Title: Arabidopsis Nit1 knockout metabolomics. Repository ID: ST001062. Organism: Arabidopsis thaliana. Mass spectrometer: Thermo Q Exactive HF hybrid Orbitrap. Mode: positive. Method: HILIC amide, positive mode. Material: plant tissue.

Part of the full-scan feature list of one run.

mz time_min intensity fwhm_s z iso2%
124.1122 1.12 4.3e6 2 - -
226.0664 1.12 3.5e6 2 - -
233.1684 1.12 3.2e6 2 - -
210.0927 1.12 2.3e6 2 - -
189.1099 1.12 2.3e6 2 - -
179.0349 1.12 2.2e6 2 - -
71.9905 1.12 1.4e6 2 - -
361.1120 1.12 1.3e6 2 - -
430.0987 1.12 1.0e6 2 - -
105.0370 1.12 9.2e5 2 - -
223.0936 1.12 7.6e5 2 - -
98.0602 1.12 7.4e5 2 - -
390.1672 1.12 7.3e5 2 - -
118.0686 1.12 6.6e5 2 - -
117.1023 1.12 6.4e5 2 - -
164.0200 1.13 5.0e6 2 - -
172.1333 1.13 3.1e6 3 1 -
607.2922 1.13 2.4e6 2 1 -
437.3741 1.13 1.0e6 2 - -
109.1013 1.13 9.4e5 2 - -
332.1396 1.13 8.3e5 2 - -
186.1491 1.13 7.5e5 4 - -
215.9917 1.13 5.3e5 2 - -
88.0758 1.13 3.9e6 3 - -
94.0652 1.13 1.4e6 2 - -
111.1169 1.13 6.8e5 2 - -
229.0661 1.13 6.0e5 2 - -
122.0714 1.13 5.4e5 2 - -
180.0690 1.14 3.4e6 2 - -
216.1054 1.14 8.0e5 2 - -
159.1129 1.14 6.9e5 2 - -
203.0817 1.14 6.5e5 2 - -
321.1126 1.14 5.6e5 1 - -
87.0264 1.15 2.9e6 2 - -
110.0965 1.15 8.6e5 2 - -
149.0825 1.15 8.4e5 2 - -
212.0508 1.15 8.3e5 2 - -
83.0492 1.15 8.1e5 2 - -
196.0769 1.15 7.4e5 2 - -
150.0750 1.15 6.6e5 2 - -
